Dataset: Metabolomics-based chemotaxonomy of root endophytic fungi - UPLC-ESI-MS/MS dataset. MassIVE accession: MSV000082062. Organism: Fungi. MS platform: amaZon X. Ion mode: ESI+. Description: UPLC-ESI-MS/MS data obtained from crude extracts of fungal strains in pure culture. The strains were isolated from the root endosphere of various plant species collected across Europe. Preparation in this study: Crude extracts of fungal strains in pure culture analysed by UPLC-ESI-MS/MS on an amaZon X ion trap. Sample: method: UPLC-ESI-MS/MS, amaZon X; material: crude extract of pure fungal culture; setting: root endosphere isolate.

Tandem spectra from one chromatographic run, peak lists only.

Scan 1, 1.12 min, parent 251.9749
peak_mz	Relative intensity
116.0437	9
118.1077	3
138.1044	2
159.9936	9
164.0862	18
178.0357	41
192.0794	100
204.0118	5
206.0805	39
206.8656	3
208.9790	3
215.9699	5
221.9280	2
227.8579	2
232.1023	22
233.0017	9
235.0015	3
247.2404	2

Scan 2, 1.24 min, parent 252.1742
peak_mz	Relative intensity
116.0902	16
138.9903	2
150.8048	2
160.0207	5
163.9840	18
177.0772	3
178.0718	61
192.0854	100
206.0676	63
210.8596	4
219.0616	4
219.9906	3
227.8653	3
232.0605	15
232.8860	3
233.0905	6
233.9601	6
238.0214	2

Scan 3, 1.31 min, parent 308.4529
peak_mz	Relative intensity
126.0748	100
177.0843	17
183.0908	17
206.8982	12
226.8968	13
234.8656	17
235.0568	27
252.1117	12
261.9808	26
271.3357	21
276.1189	12
276.2965	11
278.7682	12
279.1068	14
283.7151	12
289.1024	15
290.1274	17
306.1562	11

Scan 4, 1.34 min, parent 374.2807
peak_mz	Relative intensity
137.1133	3
262.2094	2
274.0863	99
275.1248	14
311.3469	2
318.0335	100
319.0368	17
347.1436	3
355.1288	4
356.9904	10
358.0883	2

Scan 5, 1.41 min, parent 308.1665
peak_mz	Relative intensity
108.9592	23
126.1037	100
139.0765	30
144.8348	18
183.2125	20
191.1407	31
234.9730	29
261.8430	24
262.9592	18
280.0453	35
280.8750	33
286.9684	22
288.0167	22
288.8148	23
289.1022	27
289.3081	17
290.0568	42
290.8559	44

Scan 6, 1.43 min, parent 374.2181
peak_mz	Relative intensity
274.0663	100
275.0783	18
318.0409	93
319.0330	21
328.0782	3
346.0329	6
347.2897	2
355.2078	2
357.1053	7

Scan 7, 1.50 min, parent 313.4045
peak_mz	Relative intensity
103.0844	28
109.1497	100
111.1174	33
113.0530	36
236.7408	73
239.1321	54
251.9874	55
253.0927	37
257.1993	63
263.2664	43
267.8826	32
271.9055	28
283.7845	30
285.0073	26
293.8239	43
294.0513	36
294.9769	63
297.0216	46

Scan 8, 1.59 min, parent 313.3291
peak_mz	Relative intensity
123.1440	100
207.8343	52
215.9390	56
230.8968	92
237.1486	52
239.1169	64
254.0209	52
257.2288	83
272.1459	64
280.8660	56
282.2133	57
292.9387	55
293.2395	60
294.8004	58
295.9641	51
296.2960	64
297.0091	89
297.1891	54

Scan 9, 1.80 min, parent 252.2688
peak_mz	Relative intensity
105.1035	3
116.0856	26
125.0530	4
163.9894	15
175.0916	3
178.0521	55
190.9688	4
192.0912	100
193.0815	5
206.1206	62
209.0616	5
221.0155	5
224.0053	9
232.0458	14
232.8762	4
233.1677	9
235.1039	4
236.0683	8

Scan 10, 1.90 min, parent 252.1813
peak_mz	Relative intensity
116.1201	22
138.1338	3
143.9526	4
160.0358	19
164.0296	26
176.9908	3
178.0692	100
192.0956	96
205.1477	4
206.0907	79
209.0912	3
222.8061	3
226.7714	3
232.0912	23
233.0101	10
233.8844	7
234.1955	4
250.1785	10

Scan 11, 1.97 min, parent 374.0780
peak_mz	Relative intensity
274.0454	87
275.0608	19
297.1749	5
318.0685	100
319.0205	12
328.9282	2
329.8126	3
340.1157	2
344.0591	4
346.0773	5
350.7061	2
351.1459	3
355.1557	9
356.0040	9
356.8820	6
357.1199	4
357.8592	3
359.1780	2

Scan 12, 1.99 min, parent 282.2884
peak_mz	Relative intensity
121.0736	13
133.1054	19
135.1222	24
138.1720	16
141.1643	16
149.0816	23
150.9115	15
163.1570	31
175.1250	16
177.0017	18
218.9522	16
225.9819	61
245.2129	19
247.2099	98
263.1719	46
263.9374	17
265.2463	100
266.2451	16
